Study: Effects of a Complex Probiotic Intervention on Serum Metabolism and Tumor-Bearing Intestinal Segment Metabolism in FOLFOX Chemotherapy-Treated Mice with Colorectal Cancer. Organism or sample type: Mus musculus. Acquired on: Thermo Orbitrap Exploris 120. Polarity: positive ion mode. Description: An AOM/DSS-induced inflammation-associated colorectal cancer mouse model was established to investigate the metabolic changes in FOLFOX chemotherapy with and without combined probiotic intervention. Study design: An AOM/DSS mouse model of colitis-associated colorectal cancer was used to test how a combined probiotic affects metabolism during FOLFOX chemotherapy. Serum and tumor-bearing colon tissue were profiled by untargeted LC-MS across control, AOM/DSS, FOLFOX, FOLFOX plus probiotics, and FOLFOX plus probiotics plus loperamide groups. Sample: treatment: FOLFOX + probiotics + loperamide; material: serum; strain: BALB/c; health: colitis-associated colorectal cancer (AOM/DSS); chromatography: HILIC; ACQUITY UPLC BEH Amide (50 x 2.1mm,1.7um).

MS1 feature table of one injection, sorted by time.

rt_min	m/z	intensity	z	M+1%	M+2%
0.94	274.958	1.8e5	-	-	-
0.94	472.997	1.7e5	-	-	-
0.94	329.140	1.5e5	-	-	-
0.94	531.270	1.1e5	-	-	-
0.94	347.150	1.1e5	-	-	-
0.94	243.010	1.1e5	-	-	-
0.94	127.087	1.0e5	-	-	-
0.94	839.635	8.8e4	-	-	-
0.94	345.135	8.8e4	-	-	-
0.94	822.648	7.9e4	-	-	-
0.94	253.155	7.7e4	-	-	-
0.94	323.183	7.6e4	-	-	-
0.95	130.159	3.3e5	-	-	-
0.95	220.108	2.7e5	-	-	-
0.95	227.994	1.6e5	-	-	-
0.95	113.046	1.5e5	-	-	-
0.95	175.050	1.5e5	-	-	-
0.95	179.118	7.8e4	-	-	-
0.95	300.290	7.5e4	-	-	-
0.95	241.086	7.0e4	-	-	-
0.96	98.071	1.8e5	-	-	-
0.96	174.066	1.5e5	-	-	-
0.96	130.050	1.1e5	-	-	-
0.96	810.519	8.1e4	-	-	-
0.96	687.202	8.0e4	-	-	-
0.96	485.287	6.9e4	-	-	-
0.97	321.060	7.3e5	1	16	-
0.97	851.638	1.7e5	-	-	-
0.97	802.629	1.7e5	1	63	-
0.97	904.588	1.4e5	-	-	-
0.97	180.102	1.2e5	-	-	-
0.97	678.471	9.4e4	-	-	-
0.97	389.257	8.0e4	-	-	-
0.98	283.104	6.2e5	-	-	-
0.98	246.134	4.3e5	-	-	-
0.98	305.085	4.2e5	-	-	-
0.98	829.681	1.9e5	1	51	-
0.98	153.058	1.2e5	-	-	-
0.98	759.224	1.0e5	-	-	-
0.98	226.069	9.8e4	-	-	-
0.98	339.134	9.2e4	-	-	-
0.98	109.059	8.8e4	-	-	-
0.98	636.315	7.9e4	-	-	-
0.98	219.174	7.2e4	-	-	-
1.00	151.061	8.2e5	-	-	-
1.00	120.066	5.1e5	-	-	-
1.00	138.055	4.3e5	-	-	-
1.00	186.076	3.9e5	-	-	-
1.00	132.102	2.6e5	-	-	-
1.00	87.055	2.5e5	-	-	-
1.00	199.180	1.7e5	-	-	-
1.00	188.082	1.6e5	-	-	-
1.00	70.029	1.3e5	-	-	-
1.00	425.158	1.2e5	-	-	-
1.00	650.439	1.2e5	-	-	-
1.00	722.567	1.0e5	-	-	-
1.00	179.074	9.3e4	-	-	-
1.00	430.377	8.8e4	-	-	-
1.00	113.107	7.8e4	-	-	-
1.00	110.060	7.3e4	-	-	-
1.01	114.091	5.6e5	-	-	-
1.01	409.183	1.1e5	-	-	-
1.01	596.416	1.0e5	-	-	-
1.01	763.537	9.4e4	-	-	-
1.01	244.118	7.7e4	-	-	-
1.02	453.343	1.0e5	-	-	-
1.02	144.066	9.8e4	-	-	-
1.02	362.196	8.3e4	-	-	-
1.02	123.092	7.3e4	-	-	-
1.03	160.060	2.9e5	-	-	-
1.03	90.055	2.5e5	-	-	-
1.03	117.066	9.7e4	-	-	-
1.03	96.044	8.9e4	-	-	-
1.03	142.050	7.2e4	-	-	-
1.04	786.638	2.9e5	-	-	-
1.04	517.204	1.4e5	-	-	-
1.04	150.076	9.1e4	-	-	-
1.04	174.055	8.5e4	-	-	-
1.04	123.941	8.1e4	-	-	-
1.04	969.657	7.4e4	-	-	-
1.04	172.153	7.1e4	-	-	-
1.04	122.060	6.9e4	-	-	-
1.05	176.071	1.8e6	1	13	-
1.05	222.020	1.4e6	1	4	9
1.05	206.046	1.1e6	-	-	-
1.05	140.002	7.1e5	-	-	-
1.05	104.107	4.2e5	-	-	-
1.05	181.029	3.5e5	-	-	-
1.05	233.092	3.3e5	-	-	-
1.05	257.090	3.0e5	-	-	-
1.05	273.064	2.1e5	-	-	-
1.05	206.081	1.9e5	-	-	-
1.05	139.915	1.5e5	-	-	-
1.05	131.081	1.2e5	-	-	-
1.05	234.101	1.2e5	-	-	-
1.05	217.097	1.1e5	-	-	-
1.05	941.626	8.9e4	-	-	-
1.05	248.128	8.4e4	-	-	-
1.05	404.228	6.8e4	-	-	-
1.06	127.098	4.0e5	-	-	-
1.06	158.013	2.5e5	-	-	-
1.06	776.559	2.5e5	1	40	-
1.06	418.164	2.3e5	-	-	-
1.06	100.076	2.3e5	-	-	-
1.06	375.130	2.0e5	-	-	-
1.06	157.975	1.0e5	-	-	-
1.07	277.068	1.2e5	-	-	-
1.07	107.967	1.2e5	-	-	-
1.07	126.066	9.1e4	-	-	-
1.07	280.162	7.6e4	-	-	-
1.08	199.999	3.2e5	-	-	-
1.08	165.051	2.3e5	-	-	-
1.08	158.972	1.8e5	-	-	-
1.08	176.983	9.5e4	-	-	-
1.08	480.309	7.8e4	-	-	-
1.08	777.615	7.6e4	-	-	-
1.10	174.185	4.3e5	-	-	-
1.10	249.028	1.3e5	-	-	-
1.10	227.075	1.1e5	-	-	-
1.10	289.091	9.2e4	-	-	-
1.10	114.055	7.3e4	-	-	-
1.11	243.098	6.0e5	-	-	-
1.11	199.001	5.0e5	-	-	-
1.11	512.467	3.4e5	1	40	-
1.11	98.975	1.4e5	-	-	-
1.11	142.035	9.8e4	-	-	-
1.11	175.985	7.7e4	-	-	-
1.12	204.086	1.9e5	-	-	-
1.12	253.141	1.1e5	-	-	-
1.12	132.066	8.3e4	-	-	-
1.13	409.199	9.6e5	1	21	-
1.13	393.225	8.5e5	1	26	-
1.13	324.059	7.3e5	-	-	-
1.13	554.324	1.9e5	-	-	-
1.13	136.062	1.9e5	-	-	-
1.13	829.621	1.3e5	-	-	-
1.13	229.122	1.2e5	-	-	-
1.13	212.093	7.7e4	-	-	-
1.14	416.301	1.4e6	1	26	-
1.14	308.085	3.3e5	-	-	-
1.14	331.205	2.4e5	-	-	-
1.14	510.356	2.2e5	-	-	-
1.14	340.991	2.2e5	-	-	-
1.14	213.077	1.9e5	-	-	-
1.14	165.066	1.8e5	-	-	-
1.14	325.017	1.7e5	-	-	-
1.14	337.143	1.5e5	-	-	-
1.14	89.035	1.1e5	-	-	-
1.14	304.108	1.0e5	-	-	-
1.14	831.634	9.2e4	-	-	-
1.14	300.034	9.0e4	-	-	-
1.15	154.061	2.4e6	1	6	-
1.15	286.103	2.1e6	1	12	-
1.15	335.222	1.6e6	1	23	-
1.15	317.211	8.5e5	1	22	-
1.15	129.066	6.7e5	-	-	-
1.15	267.059	6.6e5	-	-	-
1.15	363.217	6.0e5	1	23	-
1.15	112.050	3.8e5	-	-	-
1.15	162.066	3.2e5	-	-	-
1.15	353.232	3.0e5	-	-	-
1.15	139.112	2.0e5	-	-	-
1.15	283.033	2.0e5	-	-	-
1.15	210.134	1.8e5	-	-	-
1.15	299.201	1.6e5	-	-	-
1.15	114.893	1.4e5	-	-	-
1.15	213.149	1.2e5	-	-	-
1.15	750.540	1.2e5	-	-	-
1.15	239.139	1.1e5	-	-	-
1.15	530.324	1.1e5	-	-	-
1.15	837.676	1.1e5	-	-	-
1.15	424.342	9.8e4	-	-	-
1.15	496.339	6.8e4	-	-	-
1.16	257.113	9.1e5	-	-	-
1.16	79.230	5.6e5	-	-	-
1.16	96.922	3.0e5	-	-	-
1.16	238.107	1.7e5	-	-	-
1.16	454.293	1.6e5	-	-	-
1.16	282.279	1.5e5	-	-	-
1.16	80.948	1.4e5	-	-	-
1.16	361.274	1.4e5	-	-	-
1.16	313.078	1.4e5	-	-	-
1.16	510.452	1.3e5	-	-	-
1.16	482.324	1.3e5	-	-	-
1.16	120.056	1.1e5	-	-	-
1.16	98.919	8.8e4	-	-	-
1.16	89.738	7.8e4	-	-	-
1.17	245.077	2.0e6	1	10	-
1.17	733.997	1.4e6	-	-	-
1.17	79.008	7.1e5	-	-	-
1.17	79.452	6.1e5	-	-	-
1.17	718.022	5.0e5	-	-	-
1.17	358.980	5.0e5	-	-	-
1.17	739.101	4.9e5	-	-	-
1.17	343.263	3.8e5	1	26	-
1.17	356.982	2.7e5	-	-	-
1.17	498.325	2.5e5	-	-	-
1.17	333.206	2.1e5	-	-	-
1.17	262.103	1.8e5	-	-	-
1.17	368.078	1.8e5	-	-	-
1.17	305.976	1.5e5	-	-	-
1.17	396.310	1.3e5	-	-	-
1.17	747.091	1.2e5	-	-	-
1.17	512.415	1.1e5	-	-	-
1.17	241.086	1.1e5	-	-	-
1.18	735.993	1.1e6	-	-	-
1.18	737.990	6.5e5	-	-	-
1.18	730.002	5.9e5	-	-	-
1.18	741.099	5.8e5	-	-	-
1.18	743.096	4.7e5	-	-	-
1.18	716.025	4.1e5	-	-	-
1.18	739.988	3.0e5	-	-	-
1.18	290.002	2.5e5	-	-	-
1.18	366.081	2.3e5	-	-	-
1.18	728.005	1.8e5	-	-	-
1.18	91.966	1.8e5	-	-	-
1.18	181.999	1.8e5	-	-	-
1.18	291.999	1.5e5	-	-	-
1.18	420.223	1.5e5	-	-	-
1.18	674.096	1.2e5	-	-	-
1.18	315.195	1.2e5	-	-	-
1.20	731.999	1.2e6	-	-	-
1.20	360.977	3.7e5	-	-	-
1.20	737.104	2.9e5	-	-	-
1.20	722.016	2.6e5	-	-	-
1.20	614.484	2.4e5	-	-	-
1.20	169.061	2.4e5	-	-	-
1.20	362.974	1.9e5	-	-	-
1.20	197.973	1.6e5	-	-	-
1.20	205.075	1.4e5	-	-	-
1.20	364.084	1.3e5	-	-	-
1.20	722.533	1.2e5	-	-	-
1.20	727.082	1.2e5	-	-	-
1.21	114.059	2.3e5	-	-	-
1.21	156.984	1.9e5	-	-	-
1.21	286.044	1.7e5	-	-	-
1.21	473.554	1.7e5	-	-	-
1.21	883.539	1.5e5	-	-	-
1.22	114.060	3.7e5	-	-	-
1.22	310.550	1.8e5	-	-	-
1.22	194.070	1.7e5	-	-	-
1.22	471.556	1.7e5	-	-	-
1.22	97.028	1.7e5	-	-	-
1.22	288.005	1.6e5	-	-	-
1.22	548.067	1.3e5	-	-	-
1.23	247.092	2.2e6	1	11	-
1.23	873.075	2.0e6	-	-	-
1.23	115.050	1.8e6	-	-	-
1.23	660.063	1.1e6	-	-	-
1.23	550.063	1.1e6	-	-	-
1.23	114.061	7.8e5	-	-	-
1.23	341.044	4.4e5	-	-	-
1.23	343.006	4.3e5	-	-	-
1.23	420.551	3.8e5	-	-	-
1.23	229.082	3.3e5	-	-	-
1.23	549.065	3.2e5	-	-	-
1.23	557.053	3.1e5	1	47	-
1.23	211.071	2.8e5	-	-	-
1.23	552.560	2.6e5	-	-	-
1.23	88.064	2.5e5	-	-	-
1.23	714.981	2.4e5	-	-	-
1.23	366.549	2.4e5	-	-	-
1.23	564.522	1.9e5	-	-	-
1.23	929.073	1.8e5	-	-	-
1.23	714.998	1.8e5	-	-	-
1.23	884.537	1.7e5	-	-	-
1.23	561.526	1.4e5	-	-	-
1.23	470.558	1.4e5	-	-	-
1.23	474.552	1.3e5	-	-	-
1.23	288.041	1.3e5	-	-	-
1.23	734.994	1.0e5	-	-	-
1.24	1190.097	3.2e6	1	20	-
1.24	552.060	2.6e6	-	-	-
1.24	499.057	2.6e6	1	7	76
1.24	716.062	2.5e6	-	-	-
1.24	181.038	2.4e6	-	-	-
1.24	721.055	2.3e6	1	6	-
1.24	553.059	2.3e6	-	-	-
1.24	391.053	2.2e6	-	-	-
1.24	393.050	2.1e6	-	-	-
1.24	497.060	1.8e6	1	9	-
1.24	79.008	1.6e6	-	-	-
1.24	344.041	1.3e6	-	-	-
1.24	289.041	1.2e6	-	-	-
1.24	605.062	1.2e6	1	63	98
1.24	389.056	9.1e5	-	-	-
1.24	79.674	8.7e5	-	-	-
1.24	78.786	8.3e5	-	-	-
1.24	603.065	5.9e5	-	-	-
1.24	609.057	5.5e5	-	-	-
1.24	979.082	4.7e5	-	-	-
1.24	1111.591	4.6e5	-	-	-
1.24	664.058	4.3e5	-	-	-
1.24	1034.081	4.1e5	-	-	-
1.24	397.044	3.6e5	-	-	-
1.24	345.003	3.5e5	-	-	-
1.24	79.896	3.2e5	-	-	-
1.24	869.080	3.1e5	-	-	-
1.24	452.045	2.9e5	-	-	-
1.24	365.550	2.5e5	-	-	-
1.24	312.547	2.3e5	-	-	-
1.24	713.567	2.2e5	-	-	-
1.24	563.523	2.1e5	-	-	-
1.24	877.563	2.1e5	1	63	-
1.24	711.569	2.0e5	-	-	-
1.24	199.970	1.9e5	-	-	-
1.24	78.564	1.9e5	-	-	-
1.24	686.201	1.8e5	-	-	-
1.24	654.072	1.7e5	-	-	-
1.24	979.414	1.6e5	-	-	-
1.24	882.544	1.6e5	-	-	-
1.24	394.048	1.6e5	-	-	-
1.24	180.037	1.4e5	-	-	-
1.24	284.047	1.3e5	-	-	-
1.25	448.051	3.1e6	-	-	-
1.25	1198.085	3.1e6	-	-	-
1.25	874.073	2.1e6	-	-	-
1.25	79.230	2.0e6	-	-	-
1.25	872.076	1.9e6	-	-	-
1.25	551.062	1.7e6	-	-	-
1.25	1188.100	1.6e6	1	15	-
1.25	79.452	1.5e6	-	-	-
1.25	821.070	1.5e6	1	12	67
1.25	450.048	1.2e6	-	-	-
1.25	395.047	1.1e6	-	-	-
1.25	445.054	9.1e5	-	-	-
1.25	1193.093	9.0e5	-	-	-
1.25	503.051	8.8e5	-	-	-
1.25	339.047	8.1e5	-	-	-
1.25	1113.588	7.5e5	1	81	84
1.25	232.043	7.4e5	-	-	-
1.25	870.079	7.3e5	-	-	-
1.25	495.063	7.3e5	-	-	-
1.25	656.069	6.7e5	-	-	-
1.25	230.046	6.0e5	-	-	-
1.25	447.051	5.2e5	-	-	-
1.25	815.079	4.8e5	-	-	-
1.25	978.084	4.6e5	-	-	-
1.25	604.064	4.4e5	-	-	-
1.25	1117.581	4.2e5	-	-	-
1.25	337.050	4.1e5	-	-	-
1.25	1036.079	4.1e5	-	-	-
1.25	417.555	3.9e5	-	-	-
1.25	234.040	3.6e5	-	-	-
1.25	1031.087	3.2e5	1	94	-
1.25	1110.592	2.8e5	-	-	-
1.25	977.085	2.7e5	-	-	-
1.25	998.413	2.5e5	-	-	-
1.25	311.548	2.5e5	-	-	-
1.25	553.559	2.4e5	-	-	-
1.25	985.072	2.3e5	-	-	-
1.25	341.009	2.2e5	-	-	-
1.25	554.557	2.1e5	-	-	-
1.25	392.051	2.1e5	-	-	-
1.25	364.552	2.1e5	-	-	-
1.25	562.524	2.0e5	-	-	-
1.25	551.561	1.9e5	-	-	-
1.25	196.067	1.9e5	-	-	-
1.25	105.090	1.8e5	-	-	-
1.25	343.041	1.7e5	-	-	-
1.25	976.085	1.7e5	-	-	-
1.25	178.040	1.6e5	-	-	-
1.25	1000.411	1.5e5	-	-	-
1.25	347.000	1.5e5	-	-	-
1.25	141.067	1.5e5	-	-	-
1.25	313.546	1.4e5	-	-	-
1.25	207.072	1.2e5	-	-	-
1.25	870.578	1.2e5	-	-	-
1.25	143.064	1.1e5	-	-	-
1.26	115.063	1.5e6	-	-	-
1.26	871.078	1.2e6	-	-	-
1.26	817.076	1.1e6	1	10	-
1.26	662.061	7.9e5	-	-	-
1.26	877.069	7.6e5	1	79	-
1.26	181.053	6.0e5	-	-	-
1.26	983.075	4.8e5	-	-	-
1.26	873.575	3.5e5	-	-	-
1.26	505.048	3.3e5	-	-	-
1.26	872.576	3.1e5	-	-	-
1.26	875.572	2.7e5	-	-	-
1.26	745.092	2.4e5	-	-	-
1.26	443.057	2.2e5	-	-	-
1.26	885.538	1.9e5	-	-	-
1.26	715.130	1.9e5	-	-	-
1.26	346.038	1.8e5	-	-	-
1.26	268.104	1.8e5	-	-	-
1.26	1193.589	1.5e5	1	67	75
1.26	1069.749	1.4e5	-	-	-
1.26	137.046	1.4e5	-	-	-
1.26	832.585	1.4e5	-	-	-
1.26	979.580	1.2e5	-	-	-
1.26	953.580	1.1e5	-	-	-
1.26	484.301	9.8e4	-	-	-
1.27	442.060	1.5e6	-	-	-
1.27	658.067	1.2e6	-	-	-
1.27	1112.589	5.6e5	-	-	-
1.27	825.064	5.0e5	-	-	-
1.27	1186.103	5.0e5	-	-	-
1.27	714.029	2.7e5	-	-	-
1.27	715.146	2.3e5	-	-	-
